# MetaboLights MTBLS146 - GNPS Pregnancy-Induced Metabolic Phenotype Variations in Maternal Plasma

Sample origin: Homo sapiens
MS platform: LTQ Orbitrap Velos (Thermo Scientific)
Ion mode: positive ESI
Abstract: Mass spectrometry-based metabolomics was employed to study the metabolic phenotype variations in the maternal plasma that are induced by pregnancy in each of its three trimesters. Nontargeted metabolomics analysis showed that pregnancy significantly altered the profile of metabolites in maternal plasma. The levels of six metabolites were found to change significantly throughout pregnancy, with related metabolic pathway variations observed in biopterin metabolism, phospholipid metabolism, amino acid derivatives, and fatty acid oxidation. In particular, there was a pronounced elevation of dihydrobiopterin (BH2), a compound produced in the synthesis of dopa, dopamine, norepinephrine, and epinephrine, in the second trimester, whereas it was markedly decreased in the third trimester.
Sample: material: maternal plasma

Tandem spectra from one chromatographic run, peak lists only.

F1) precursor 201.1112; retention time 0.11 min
peak 183.089 I=98
peak 173.115 I=4
peak 168.985 I=14
peak 165.099 I=2
peak 155.015 I=4
peak 147.114 I=6
peak 129.074 I=100
peak 111.037 I=28

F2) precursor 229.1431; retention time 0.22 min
peak 211.755 I=5
peak 211.110 I=100
peak 197.125 I=3
peak 193.121 I=13
peak 147.076 I=41
peak 141.127 I=5
peak 129.101 I=36
peak 111.091 I=6

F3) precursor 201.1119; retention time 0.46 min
peak 183.145 I=100
peak 173.189 I=4
peak 169.038 I=13
peak 165.160 I=2
peak 157.063 I=2
peak 155.062 I=3
peak 147.096 I=6
peak 129.102 I=97
peak 111.121 I=28

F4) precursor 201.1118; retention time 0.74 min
peak 183.098 I=100
peak 173.050 I=4
peak 169.028 I=15
peak 165.123 I=3
peak 157.003 I=2
peak 155.094 I=3
peak 147.072 I=7
peak 129.066 I=96
peak 111.074 I=28
peak 101.107 I=4

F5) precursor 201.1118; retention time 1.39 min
peak 183.116 I=96
peak 173.070 I=2
peak 169.029 I=11
peak 165.144 I=2
peak 157.036 I=2
peak 155.081 I=2
peak 147.109 I=6
peak 129.086 I=100
peak 111.119 I=31
peak 101.139 I=3

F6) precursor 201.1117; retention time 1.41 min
peak 183.092 I=100
peak 173.132 I=3
peak 168.964 I=11
peak 165.063 I=2
peak 155.102 I=2
peak 153.079 I=2
peak 147.064 I=8
peak 129.066 I=98
peak 111.094 I=31
peak 101.095 I=4

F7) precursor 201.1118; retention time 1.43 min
peak 183.054 I=100
peak 173.106 I=3
peak 169.034 I=12
peak 165.084 I=3
peak 157.089 I=3
peak 155.041 I=3
peak 147.051 I=6
peak 129.038 I=98
peak 111.073 I=28
peak 101.085 I=4

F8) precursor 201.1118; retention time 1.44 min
peak 183.051 I=96
peak 173.031 I=3
peak 168.965 I=11
peak 165.113 I=2
peak 155.051 I=3
peak 153.118 I=2
peak 147.056 I=6
peak 129.092 I=100
peak 111.085 I=27
peak 101.087 I=4

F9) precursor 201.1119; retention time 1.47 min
peak 183.064 I=100
peak 173.037 I=3
peak 169.000 I=13
peak 165.196 I=2
peak 155.009 I=7
peak 153.039 I=2
peak 147.057 I=7
peak 129.067 I=98
peak 111.076 I=30
peak 101.082 I=4

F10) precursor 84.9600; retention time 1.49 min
peak 67.173 I=71
peak 57.188 I=100
peak 55.107 I=3

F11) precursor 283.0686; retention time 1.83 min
peak 246.860 I=8
peak 245.011 I=9
peak 239.052 I=100
peak 224.877 I=7
peak 222.964 I=6
peak 219.228 I=16
peak 217.110 I=17
peak 214.819 I=22
peak 165.086 I=4
peak 152.972 I=34

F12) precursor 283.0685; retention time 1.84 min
peak 246.909 I=4
peak 245.036 I=5
peak 240.017 I=5
peak 239.067 I=100
peak 225.000 I=4
peak 222.972 I=5
peak 219.132 I=13
peak 217.107 I=18
peak 214.942 I=8
peak 152.953 I=40
